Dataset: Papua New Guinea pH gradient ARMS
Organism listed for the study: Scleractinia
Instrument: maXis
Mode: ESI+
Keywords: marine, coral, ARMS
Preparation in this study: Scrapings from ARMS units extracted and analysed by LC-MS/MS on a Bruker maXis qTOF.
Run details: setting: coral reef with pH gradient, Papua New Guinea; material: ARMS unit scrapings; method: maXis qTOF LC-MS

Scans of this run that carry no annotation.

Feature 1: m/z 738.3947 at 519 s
738.3849,100%;
226.9566,33%;
200.9514,22%;
227.9565,18%;
265.9680,16%;
544.8666,16%;
550.8571,16%;
375.2146,15%;
310.9284,14%;
398.8957,14%;
146.1105,14%;
619.3672,14%;
184.0823,13%;
260.8903,13%;
328.8882,13%;
519.8747,13%;
628.7753,13%;
698.2021,13%;
466.9044,13%;
385.2537,13%;
628.3063,13%;
262.9264,12%

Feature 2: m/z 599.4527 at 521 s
599.4462,100%;
268.9393,17%;
376.0513,17%;
193.9478,16%;
393.1923,15%;
235.1482,15%;
204.1021,14%;
336.9147,14%;
522.3412,13%;
323.1494,12%;
280.1670,12%;
262.9276,11%;
226.9525,11%;
280.9004,11%;
298.9185,11%;
200.9538,10%;
385.2378,10%;
505.3478,10%;
243.9387,10%;
567.8810,10%;
235.1268,9%;
366.9033,8%

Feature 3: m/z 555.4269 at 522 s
555.4247,100%;
200.9510,7%;
273.1856,5%;
162.0918,5%;
161.0167,4%;
208.9498,4%;
226.9542,4%;
298.9082,4%;
515.3555,4%;
238.9353,4%;
140.9675,4%;
181.0811,4%;
198.0882,4%;
218.9194,4%;
332.3474,4%;
379.2187,3%;
216.9329,3%;
553.2806,3%;
262.9417,3%;
282.8851,3%;
391.3948,3%;
273.7221,3%

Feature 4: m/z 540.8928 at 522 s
200.9513,100%;
538.4142,24%;
201.9640,17%;
226.9542,17%;
104.1159,17%;
90.9754,17%;
473.2685,17%;
539.3567,16%;
339.2509,15%;
347.1962,15%;
158.9666,15%;
537.5986,15%;
232.2094,12%;
493.2346,12%;
498.3882,11%;
263.1612,11%;
261.1859,11%;
539.3013,10%;
340.9060,10%;
423.9156,6%;
425.2647,6%;
174.9529,5%

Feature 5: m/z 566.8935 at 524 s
226.9521,100%;
158.9638,35%;
207.1057,12%;
184.0769,11%;
498.9796,11%;
239.9733,10%;
421.2198,9%;
288.1176,9%;
152.0833,8%;
437.8453,8%;
191.0321,8%;
362.2674,8%;
123.1194,7%;
213.0375,7%;
224.9314,7%;
563.3752,7%;
303.0757,7%;
383.2250,6%;
413.2522,6%;
209.1225,6%;
294.9475,5%;
160.1996,4%

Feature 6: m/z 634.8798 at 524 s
226.9514,100%;
184.0749,23%;
632.4648,20%;
364.1980,15%;
104.0997,15%;
288.9187,12%;
158.9596,12%;
293.1694,12%;
242.9389,11%;
566.3551,11%;
569.2289,11%;
365.8939,11%;
308.9733,11%;
294.9421,10%;
499.8335,10%;
614.4653,10%;
631.1428,10%;
423.3587,9%;
158.9665,9%;
360.8861,9%;
632.8639,9%;
362.8434,9%

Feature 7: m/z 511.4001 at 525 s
511.3984,100%;
220.9345,5%;
239.9637,5%;
494.5389,5%;
339.2176,4%;
375.3258,4%;
173.0783,4%;
106.1072,4%;
332.8153,4%;
508.5711,4%;
451.3058,4%;
309.1758,4%;
395.2586,4%;
346.2065,3%;
488.5295,3%;
158.9650,3%;
312.2102,3%;
331.9808,3%;
378.8232,3%;
446.2130,2%;
449.8103,2%;
509.2786,2%

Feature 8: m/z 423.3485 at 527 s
423.3447,100%;
220.9348,22%;
149.9702,14%;
142.0851,13%;
387.9968,12%;
358.3312,10%;
421.1949,9%;
385.2302,8%;
279.1588,8%;
357.1418,7%;
403.3079,7%;
421.7592,7%;
355.1400,6%;
407.1137,6%;
417.8773,4%;
420.2198,3%

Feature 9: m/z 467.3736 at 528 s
467.3677,100%;
399.1757,14%;
158.9577,13%;
198.9528,11%;
129.9853,9%;
233.1171,9%;
244.9781,8%;
303.2213,8%;
383.1939,7%;
329.2203,7%;
355.0762,7%;
449.8236,7%;
465.2350,6%;
194.9330,4%

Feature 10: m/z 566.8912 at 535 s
226.9489,100%;
235.1288,11%;
437.1811,10%;
316.1421,10%;
158.9642,9%;
138.0567,9%;
145.9966,8%;
564.4185,8%;
151.9671,8%;
135.0520,8%;
160.9604,8%;
372.2386,7%;
198.9846,7%;
228.9582,7%;
448.3199,7%;
294.9351,6%;
231.1057,6%;
468.1497,6%;
220.9307,5%;
273.1416,5%;
509.2721,5%;
227.9626,5%

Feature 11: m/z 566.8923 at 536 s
226.9512,100%;
158.9666,21%;
190.9214,13%;
349.2711,11%;
184.0762,11%;
294.9532,10%;
273.1914,9%;
227.9613,9%;
223.9020,9%;
90.9752,8%;
434.0168,8%;
450.8778,8%;
362.2321,8%;
503.4199,8%;
314.8665,8%;
275.9020,7%;
336.9481,7%;
228.0214,6%;
438.2811,6%;
511.4084,6%;
158.1277,5%;
159.2081,4%

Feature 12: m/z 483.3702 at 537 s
483.3631,100%;
329.2480,17%;
200.9613,14%;
481.2716,14%;
129.9893,14%;
238.1139,14%;
214.0109,13%;
351.2340,13%;
289.1613,12%;
451.2455,11%;
425.1157,11%;
481.3367,9%;
221.1471,9%;
226.9558,8%;
480.5424,8%;
439.3191,7%

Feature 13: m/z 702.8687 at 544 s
226.9537,100%;
362.9312,18%;
200.9496,14%;
467.0840,10%;
158.9656,10%;
364.9535,9%;
498.9136,8%;
167.9793,8%;
294.9401,8%;
430.9167,8%;
357.1748,8%;
184.0711,8%;
296.9977,8%;
165.1182,8%;
385.1747,7%;
607.1306,7%;
133.0570,7%;
644.2078,7%;
227.9527,7%;
663.8787,7%;
367.1047,6%;
456.8438,6%

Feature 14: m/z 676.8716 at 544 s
200.9534,100%;
336.9269,71%;
158.9641,31%;
404.9234,30%;
430.9135,26%;
337.9289,24%;
362.9300,21%;
591.3466,20%;
267.9672,20%;
270.9760,20%;
446.9023,17%;
456.5376,17%;
202.9661,17%;
266.9549,16%;
226.9539,16%;
310.9347,16%;
438.5193,15%;
453.1294,14%;
378.9327,14%;
268.9356,13%;
578.8354,13%;
650.8571,13%

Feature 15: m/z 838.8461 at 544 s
430.9128,100%;
362.9251,45%;
498.8970,34%;
226.9505,32%;
431.9363,22%;
495.3089,17%;
184.0819,15%;
406.3703,15%;
336.9121,14%;
472.9215,14%;
626.8889,14%;
158.9624,14%;
804.8254,14%;
480.3293,14%;
492.8979,14%;
704.3086,14%;
364.9268,13%;
550.4728,13%;
719.8847,13%;
294.9343,13%;
352.8850,13%;
435.1708,12%

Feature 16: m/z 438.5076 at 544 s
438.5018,100%;
214.2503,9%;
436.3548,5%;
205.0810,4%;
243.2857,4%;
173.9353,4%;
186.2185,4%;
174.9552,4%;
435.7149,4%;
320.2184,4%;
269.1739,3%;
109.0985,3%;
236.9212,3%;
242.2812,3%;
241.2755,3%;
257.1136,3%;
405.7206,3%;
380.2109,3%;
435.8935,3%;
433.3419,3%;
435.0463,2%;
435.2995,1%

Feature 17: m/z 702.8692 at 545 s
226.9515,100%;
362.9238,49%;
430.9092,38%;
294.9366,29%;
158.9608,17%;
242.9788,13%;
563.8184,12%;
336.9378,11%;
175.0316,11%;
498.8329,11%;
163.0304,11%;
634.3958,11%;
397.2392,10%;
687.5874,10%;
268.0780,10%;
439.5034,10%;
364.9308,9%;
216.9238,9%;
335.9959,9%;
621.3902,9%;
295.6789,9%;
398.8989,9%

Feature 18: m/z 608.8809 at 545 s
200.9534,100%;
336.9260,28%;
265.9642,20%;
476.3382,13%;
241.9748,11%;
226.9541,11%;
421.8974,10%;
481.2415,10%;
606.4518,10%;
197.0809,9%;
475.4135,9%;
556.0153,9%;
221.1149,8%;
237.1480,8%;
158.9624,8%;
201.0174,8%;
239.9328,8%;
268.9357,8%;
563.4641,8%;
270.9859,8%;
375.3025,8%;
404.9184,8%

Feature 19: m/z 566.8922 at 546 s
226.9529,100%;
158.9642,42%;
90.9770,17%;
362.9253,12%;
133.0981,10%;
287.1814,10%;
298.1678,9%;
324.2331,9%;
201.1579,8%;
201.9576,8%;
214.1709,8%;
222.1424,8%;
228.1866,8%;
355.2359,8%;
142.9421,8%;
211.1411,8%;
415.3123,8%;
433.9916,8%;
237.1688,7%;
198.1379,7%;
265.2014,7%;
564.3700,7%

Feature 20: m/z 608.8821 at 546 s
200.9512,100%;
336.9245,25%;
226.9500,18%;
522.4166,16%;
184.0734,13%;
158.9697,12%;
335.1420,12%;
388.8423,11%;
135.0036,11%;
197.9726,11%;
327.2358,11%;
311.9350,10%;
268.9562,10%;
362.9101,10%;
336.8565,10%;
606.6537,9%;
433.3534,9%;
294.9462,9%;
378.9112,9%;
230.9244,8%;
337.8581,8%;
338.2716,8%

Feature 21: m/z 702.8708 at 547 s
226.9505,100%;
362.9233,30%;
294.9376,19%;
227.9583,12%;
498.9375,10%;
265.9668,8%;
438.5093,8%;
200.9526,8%;
393.3013,8%;
166.9153,7%;
556.8871,7%;
158.9684,6%;
700.4567,6%;
473.8990,6%;
670.9672,6%;
243.9471,5%;
505.8471,5%;
437.8892,5%;
476.8670,5%;
336.9186,5%;
474.8743,5%;
439.4896,5%

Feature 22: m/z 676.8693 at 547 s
200.9512,100%;
336.9235,74%;
591.3279,21%;
226.9497,21%;
404.9186,17%;
559.8168,16%;
321.1978,15%;
158.9681,14%;
617.2284,14%;
583.8846,13%;
472.8988,12%;
243.9439,12%;
270.9843,12%;
379.9198,12%;
438.5009,12%;
310.9411,12%;
337.1013,12%;
405.9402,12%;
674.5547,12%;
424.4878,11%;
244.9832,11%;
294.9428,10%

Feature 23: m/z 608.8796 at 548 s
200.9520,100%;
226.9491,24%;
158.9603,17%;
265.9590,16%;
576.6295,15%;
129.9894,11%;
336.9245,11%;
313.2195,10%;
289.1545,10%;
378.9282,10%;
404.9147,10%;
135.0060,9%;
269.1456,9%;
382.8810,9%;
191.1140,9%;
438.5047,9%;
273.1553,8%;
268.1297,8%;
312.9765,7%;
337.8511,7%;
270.9494,7%;
394.2968,6%

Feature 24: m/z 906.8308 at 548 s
430.9152,100%;
226.9475,55%;
498.8944,43%;
566.8922,32%;
362.9282,27%;
226.9798,22%;
337.9279,20%;
431.9380,20%;
294.9456,19%;
360.3256,19%;
855.8514,19%;
295.9351,18%;
336.9262,16%;
567.8951,15%;
634.8805,14%;
158.9633,14%;
398.8943,13%;
438.5062,13%;
635.8140,13%;
769.3499,13%;
499.9164,12%;
510.1401,12%

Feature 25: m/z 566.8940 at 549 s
226.9513,100%;
158.9636,66%;
127.0808,10%;
246.1497,10%;
227.9462,9%;
262.1057,9%;
157.1007,8%;
139.0713,8%;
169.1003,8%;
565.2404,7%;
222.1306,7%;
463.3829,7%;
506.2905,7%;
233.1101,6%;
294.9361,6%;
362.9330,6%;
137.1208,6%;
565.3776,6%;
309.3325,6%;
311.2536,6%;
373.2495,6%;
141.9920,6%

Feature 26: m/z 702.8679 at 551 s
226.9506,100%;
362.9301,27%;
158.9630,22%;
361.3291,20%;
360.3216,15%;
438.4962,14%;
294.9419,13%;
362.3261,13%;
335.1529,11%;
364.3011,10%;
364.9450,9%;
699.4774,9%;
363.9193,9%;
365.2492,9%;
434.8876,9%;
566.8670,9%;
614.3245,9%;
241.0401,8%;
227.9455,8%;
411.1938,8%;
430.9154,8%;
229.9697,8%

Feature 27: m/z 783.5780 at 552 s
393.2954,100%;
413.2651,45%;
394.2988,23%;
414.2690,12%;
395.3047,5%;
378.9137,4%;
184.0741,4%;
413.3200,4%;
396.3156,3%;
416.3188,2%;
135.0083,2%;
296.8290,2%;
301.1581,2%;
242.9317,2%;
446.9350,2%;
498.8975,2%;
745.1766,2%;
760.1470,2%;
396.9127,2%;
362.9186,2%;
310.9267,2%;
434.8838,2%

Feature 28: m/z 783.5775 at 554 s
393.2964,100%;
413.2672,70%;
394.2991,30%;
184.0743,29%;
414.2729,25%;
226.9525,12%;
446.9070,10%;
378.9036,9%;
195.0990,8%;
514.8931,7%;
393.3646,7%;
310.9131,7%;
395.3011,7%;
242.9456,6%;
362.9282,6%;
415.2714,6%;
413.3098,6%;
281.1796,6%;
615.8302,6%;
420.8833,6%;
75.9971,6%;
404.9050,6%

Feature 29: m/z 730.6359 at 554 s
393.2978,100%;
394.2999,34%;
226.9550,16%;
320.8627,12%;
200.9557,9%;
452.2479,9%;
559.8924,8%;
394.8847,8%;
458.3330,8%;
259.9258,8%;
552.8557,8%;
395.2953,7%;
396.3028,7%;
688.2383,7%;
362.3191,7%;
361.3235,7%;
421.8924,7%;
521.1575,7%;
417.8430,6%;
461.2092,6%;
352.9143,6%;
469.2189,6%

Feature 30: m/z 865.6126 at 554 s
495.2993,100%;
226.9516,74%;
393.2969,39%;
496.3171,27%;
394.2914,19%;
693.8519,19%;
242.9237,16%;
485.8794,16%;
498.3022,16%;
856.9109,15%;
158.9671,14%;
227.9522,14%;
411.2585,14%;
306.9046,14%;
472.9033,14%;
497.3023,13%;
416.8724,13%;
761.8166,13%;
473.2279,13%;
294.9326,12%;
432.9145,12%;
616.7936,12%

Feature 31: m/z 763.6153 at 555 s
393.2969,100%;
394.2952,24%;
336.9250,20%;
216.9230,16%;
392.1334,15%;
337.9308,13%;
622.2017,13%;
200.9488,13%;
268.9510,13%;
158.9668,12%;
413.2739,12%;
352.8967,12%;
294.9356,12%;
354.8904,12%;
230.8788,11%;
226.9572,11%;
522.3203,11%;
438.5094,11%;
393.3758,10%;
287.9606,10%;
362.9389,10%;
394.3316,10%

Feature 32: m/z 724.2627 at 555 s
683.2320,100%;
685.2372,48%;
684.2334,26%;
686.2247,17%;
226.9503,9%;
362.9258,6%;
687.2383,6%;
667.1963,5%;
684.3270,5%;
686.1484,5%;
158.9593,5%;
404.9000,5%;
523.3123,5%;
635.8176,5%;
724.2566,5%;
351.2072,4%;
681.2796,4%;
701.2040,4%;
381.0016,4%;
336.9348,4%;
472.9003,4%;
702.2267,4%

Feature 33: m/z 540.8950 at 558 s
200.9505,100%;
226.9503,29%;
174.9594,25%;
539.3935,21%;
243.9363,19%;
129.9897,19%;
124.9367,18%;
529.0577,15%;
538.6138,15%;
377.3451,15%;
158.9689,14%;
107.9645,13%;
320.8779,13%;
179.0621,13%;
202.9550,13%;
268.9326,13%;
537.6062,12%;
201.9586,12%;
127.0320,11%;
352.9452,11%;
393.2902,11%;
146.9824,10%

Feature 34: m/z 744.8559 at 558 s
336.9313,100%;
200.9522,39%;
226.9538,32%;
404.9225,29%;
184.0727,25%;
362.9170,25%;
265.9625,21%;
158.9641,18%;
743.0292,18%;
104.1098,16%;
430.9152,15%;
266.9682,14%;
447.9173,13%;
472.9028,13%;
239.9638,13%;
582.8843,13%;
270.9774,13%;
338.9759,13%;
422.8957,13%;
404.4833,13%;
628.8195,12%;
401.9577,11%

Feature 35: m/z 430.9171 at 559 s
226.9514,100%;
158.9629,98%;
429.3295,18%;
215.9836,16%;
336.8386,14%;
429.3067,14%;
429.2208,12%;
160.9657,11%;
227.0428,10%;
162.9488,8%;
129.0585,5%

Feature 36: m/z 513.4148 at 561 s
513.4124,100%;
243.9416,16%;
134.9989,16%;
123.0348,14%;
226.9520,12%;
158.9648,12%;
106.9469,12%;
147.0083,12%;
175.9538,12%;
511.2591,11%;
239.9628,9%;
262.8889,8%;
507.1141,6%;
227.1024,5%;
320.8694,3%

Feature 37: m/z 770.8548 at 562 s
226.9527,100%;
362.9278,55%;
430.9146,33%;
158.9643,21%;
294.9385,15%;
184.0700,15%;
320.9488,12%;
363.9313,11%;
141.0948,9%;
435.1333,9%;
395.1039,8%;
456.8267,8%;
499.8368,8%;
399.2167,8%;
536.8674,8%;
431.9159,8%;
295.9388,8%;
432.9359,8%;
305.9540,8%;
430.9753,8%;
685.7147,8%;
231.9209,7%

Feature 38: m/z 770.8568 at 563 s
226.9511,100%;
430.9122,60%;
362.9236,54%;
227.9559,24%;
184.0733,23%;
294.9421,23%;
568.8796,17%;
547.3800,15%;
413.2758,14%;
430.8421,14%;
498.9022,12%;
124.9982,12%;
406.9512,12%;
226.9876,12%;
186.0877,11%;
634.8501,11%;
379.1745,11%;
566.8968,11%;
353.9092,11%;
547.8644,11%;
499.8891,10%;
270.9753,10%

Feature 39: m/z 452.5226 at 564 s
200.9621,100%;
251.0950,68%;
205.9278,63%;
270.3303,63%;
363.2816,63%;
394.3082,59%;
409.3112,55%;
229.2580,53%;
450.3759,53%;
301.1545,51%;
333.1992,51%;
214.2582,50%;
268.9708,50%;
292.9024,46%;
208.0237,42%;
441.6619,39%;
354.9695,29%

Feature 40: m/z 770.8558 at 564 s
226.9509,100%;
430.9127,55%;
362.9231,37%;
362.9642,22%;
294.9362,19%;
227.9550,19%;
158.9629,16%;
498.9111,15%;
184.0707,12%;
413.2585,11%;
431.8632,11%;
397.1747,11%;
121.1482,10%;
734.9117,10%;
255.9655,10%;
738.4768,10%;
176.9744,9%;
363.9390,9%;
432.0659,9%;
442.7920,9%;
768.5748,9%;
422.3174,9%

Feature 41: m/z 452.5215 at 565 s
452.5162,100%;
123.0460,13%;
144.9310,12%;
240.8764,11%;
200.9519,10%;
237.1566,10%;
419.3453,10%;
301.1409,10%;
254.2902,10%;
428.3549,10%;
432.2520,9%;
341.1289,9%;
158.9624,8%;
281.1328,8%

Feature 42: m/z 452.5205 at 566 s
452.5209,100%;
228.2658,13%;
222.9212,10%;
392.2657,9%;
285.8722,8%;
200.9522,8%;
370.1164,7%;
256.3011,7%;
394.1916,7%;
226.9517,6%;
285.2164,6%;
242.2725,4%;
419.4572,4%;
421.9350,2%

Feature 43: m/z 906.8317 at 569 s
430.9139,100%;
362.9251,62%;
498.9054,59%;
226.9531,32%;
294.9446,30%;
227.9502,24%;
431.9269,21%;
702.8646,21%;
158.9678,18%;
374.2592,18%;
311.0899,16%;
352.9046,15%;
774.3179,15%;
623.4769,14%;
146.0143,13%;
363.9360,13%;
336.9421,13%;
432.9288,13%;
568.8938,13%;
776.8729,13%;
446.8908,12%;
579.9099,12%

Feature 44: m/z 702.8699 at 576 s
226.9522,100%;
362.9263,43%;
158.9623,19%;
430.9205,19%;
294.9362,10%;
200.9496,9%;
499.1119,7%;
568.9143,7%;
352.9074,7%;
498.9042,7%;
158.9899,7%;
207.9639,7%;
378.9174,7%;
441.2908,7%;
259.9070,6%;
298.0756,6%;
304.2612,6%;
418.8899,6%;
431.9221,6%;
514.8805,6%;
634.8768,6%;
700.5267,6%

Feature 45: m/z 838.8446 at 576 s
362.9240,100%;
430.9149,93%;
226.9520,82%;
498.8895,39%;
363.9256,19%;
634.8768,17%;
566.8879,14%;
158.9659,13%;
294.9402,12%;
336.9340,12%;
501.9169,11%;
450.2828,11%;
362.9697,11%;
467.5265,11%;
431.9186,10%;
209.7817,10%;
568.8763,10%;
173.0834,10%;
428.2241,10%;
780.4974,10%;
228.9543,10%;
466.5238,9%

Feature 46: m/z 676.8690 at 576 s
200.9510,100%;
226.9507,54%;
336.9237,46%;
268.9368,22%;
129.9839,17%;
370.3223,17%;
268.9627,15%;
287.1887,14%;
130.9853,13%;
472.8911,13%;
158.9649,12%;
282.3092,12%;
467.5356,12%;
227.9542,11%;
243.9415,11%;
423.0794,11%;
362.9227,11%;
466.5503,11%;
330.9044,11%;
335.7332,10%;
674.7319,10%;
446.8981,10%

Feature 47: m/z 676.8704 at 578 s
404.9171,100%;
336.9273,69%;
472.9009,42%;
401.9368,39%;
226.9526,34%;
608.8748,30%;
362.9193,29%;
430.9117,28%;
200.9502,25%;
466.5269,25%;
566.8905,23%;
337.9349,20%;
379.9232,20%;
404.9723,19%;
673.4600,19%;
158.9636,18%;
407.0199,18%;
339.9797,17%;
363.9348,17%;
243.9379,16%;
265.9658,16%;
615.4256,15%

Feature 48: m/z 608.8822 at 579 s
200.9524,100%;
336.9265,30%;
226.9552,15%;
158.9636,13%;
201.9559,11%;
243.9436,11%;
298.9066,10%;
268.9966,9%;
258.0836,9%;
605.4916,8%;
606.4323,8%;
247.1085,8%;
496.9827,7%;
202.9880,7%;
467.9342,7%;
310.9125,7%;
202.9540,7%;
116.0571,6%;
265.9728,6%;
82.8923,6%;
514.8893,5%;
606.3244,5%

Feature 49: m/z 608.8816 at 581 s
200.9516,100%;
226.9537,32%;
218.9182,11%;
90.9790,11%;
336.9240,10%;
606.4287,9%;
337.9315,9%;
278.9250,8%;
310.9256,8%;
378.9252,8%;
158.9661,8%;
265.9604,8%;
268.9453,8%;
250.1060,7%;
607.3700,7%;
243.9419,6%;
270.9744,6%;
449.2861,6%;
104.1075,6%;
320.8557,6%;
549.2587,6%;
201.9633,6%

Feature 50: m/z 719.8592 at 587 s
226.9525,100%;
362.9308,52%;
243.9417,37%;
378.9090,33%;
336.9309,28%;
216.9324,22%;
311.9330,22%;
293.1414,22%;
197.0751,21%;
310.9236,21%;
200.9500,21%;
242.9413,20%;
242.9187,19%;
464.8712,18%;
294.9706,18%;
340.1230,17%;
675.8071,17%;
404.9270,16%;
265.9671,16%;
472.8962,16%;
514.8878,16%;
623.2910,16%

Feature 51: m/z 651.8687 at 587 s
226.9519,100%;
243.9405,47%;
158.9643,35%;
242.9256,33%;
362.9287,33%;
336.9364,30%;
227.9538,17%;
324.2514,16%;
378.9233,16%;
294.9261,15%;
381.0065,13%;
404.9163,13%;
200.9494,13%;
223.0632,12%;
270.9692,12%;
312.8500,12%;
407.2049,12%;
287.1514,12%;
338.1916,12%;
377.0004,12%;
257.1198,11%;
349.2231,11%

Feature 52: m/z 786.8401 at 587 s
226.9508,100%;
362.9253,49%;
310.9266,34%;
243.9407,29%;
472.8925,26%;
446.8958,24%;
738.7971,20%;
321.2089,18%;
656.0201,17%;
184.0770,17%;
265.9574,16%;
337.9244,16%;
378.9066,16%;
566.9030,16%;
343.2352,15%;
448.9179,15%;
447.9001,14%;
666.8812,14%;
349.1301,14%;
537.9329,14%;
608.8575,14%;
185.0795,13%

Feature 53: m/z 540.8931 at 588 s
200.9508,100%;
158.9622,27%;
226.9548,23%;
507.7829,18%;
537.5910,17%;
226.0782,17%;
312.9307,16%;
317.1483,16%;
197.9813,14%;
215.0807,14%;
176.9772,13%;
263.1281,13%;
125.0098,13%;
539.1010,13%;
261.1208,12%;
332.2499,12%;
447.9162,12%;
505.3194,12%;
367.1766,12%;
497.2633,12%;
269.0070,11%;
499.2668,11%

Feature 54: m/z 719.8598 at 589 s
226.9487,100%;
378.9228,42%;
243.9446,34%;
379.9234,34%;
310.9330,29%;
472.8991,29%;
430.9174,27%;
446.9016,23%;
207.1407,22%;
362.9295,22%;
244.9256,19%;
405.9365,19%;
227.9824,18%;
336.9298,18%;
498.9067,18%;
158.9646,18%;
243.9283,17%;
265.9604,17%;
311.9185,17%;
448.3248,17%;
537.9140,16%;
309.1086,16%

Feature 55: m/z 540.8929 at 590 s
200.9511,100%;
226.9570,32%;
539.3599,15%;
135.0000,14%;
90.9676,13%;
379.9195,13%;
174.9682,12%;
539.2906,12%;
520.5901,12%;
271.1231,12%;
244.9742,11%;
446.9144,11%;
242.9374,11%;
477.2196,11%;
539.1612,10%;
158.9655,10%;
336.9205,10%;
362.9257,10%;
470.3105,10%;
310.9344,9%;
330.2564,8%;
442.8804,8%

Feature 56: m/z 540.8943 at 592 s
200.9510,100%;
226.9514,31%;
129.9838,19%;
158.9714,11%;
174.9476,10%;
201.9555,10%;
537.6370,9%;
497.2515,9%;
214.8946,9%;
508.7985,9%;
332.8591,9%;
238.8830,9%;
134.9995,8%;
290.9212,8%;
294.9371,8%;
295.1575,8%;
270.9872,8%;
159.9678,8%;
523.4698,8%;
243.9480,7%;
271.0288,7%;
145.9564,7%

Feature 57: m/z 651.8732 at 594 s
226.9533,100%;
243.9383,51%;
158.9620,31%;
362.9276,30%;
404.9126,26%;
244.9767,25%;
255.9747,20%;
175.9538,18%;
435.3230,18%;
598.8453,18%;
631.1894,18%;
462.9025,17%;
332.9193,17%;
399.2433,17%;
227.0364,16%;
335.1817,16%;
463.8922,16%;
649.5406,16%;
311.9241,16%;
430.9230,16%;
420.9235,15%;
466.2269,15%

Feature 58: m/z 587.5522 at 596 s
587.5492,100%;
226.9476,50%;
200.9496,29%;
541.8944,27%;
404.9221,19%;
159.9684,17%;
268.9401,17%;
336.9308,17%;
519.4090,17%;
158.9624,16%;
265.9617,16%;
585.4533,16%;
244.9175,15%;
311.9311,14%;
430.9042,14%;
368.8978,13%;
450.9319,13%;
585.6043,13%;
362.9410,13%;
401.9180,13%;
516.9083,13%;
129.9959,13%

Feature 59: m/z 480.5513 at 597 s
480.5466,100%;
256.2966,11%;
179.1733,7%;
478.5284,7%;
174.9521,7%;
307.1310,7%;
158.9644,7%;
478.3292,7%;
376.2504,7%;
57.9603,6%;
347.2096,6%;
270.3172,6%;
417.3384,6%;
421.2587,6%;
207.0145,6%;
422.3663,6%;
200.9519,5%;
242.2744,5%;
210.9444,5%;
381.2273,4%;
252.8735,4%;
409.2951,4%

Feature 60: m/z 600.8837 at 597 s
226.9486,100%;
158.9627,39%;
362.9235,33%;
430.9085,28%;
294.9325,26%;
259.9223,22%;
361.2210,18%;
498.9032,17%;
570.8512,17%;
394.8814,16%;
566.8947,16%;
228.9544,15%;
598.9094,14%;
242.9285,12%;
396.9009,12%;
466.8978,12%;
363.9191,11%;
536.4558,11%;
598.3831,11%;
400.8956,11%;
532.3750,11%;
202.9514,10%

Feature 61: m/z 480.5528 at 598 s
480.5468,100%;
242.2834,10%;
447.1783,6%;
415.2832,6%;
243.9435,5%;
203.0220,5%;
308.1534,5%;
200.9516,5%;
158.9668,5%;
177.0827,4%;
279.1604,4%;
179.0985,4%;
325.1936,4%;
423.2334,4%;
173.0749,4%;
351.2183,3%;
461.3878,3%;
209.1156,3%;
478.0186,2%;
370.0108,2%

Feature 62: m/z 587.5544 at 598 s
587.5467,100%;
226.9460,29%;
200.9523,23%;
227.9468,14%;
404.9017,12%;
189.0474,10%;
195.0958,9%;
90.9743,8%;
483.4074,8%;
202.9540,8%;
243.9442,7%;
294.9355,7%;
158.9615,7%;
336.9261,7%;
518.3299,6%;
244.9735,6%;
312.9511,6%;
153.0509,5%;
134.0201,5%;
229.2878,5%;
422.1655,5%;
521.2519,5%

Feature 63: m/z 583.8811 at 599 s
226.9511,100%;
243.9390,56%;
158.9649,41%;
265.9610,31%;
272.9244,30%;
239.9626,29%;
174.9473,25%;
212.0816,25%;
190.9237,24%;
107.9660,24%;
242.9156,23%;
293.1268,22%;
242.9406,21%;
582.2906,21%;
200.9375,20%;
295.1577,20%;
447.2204,18%;
262.8855,18%;
482.7338,17%;
518.3752,17%;
227.0003,16%;
227.2492,16%
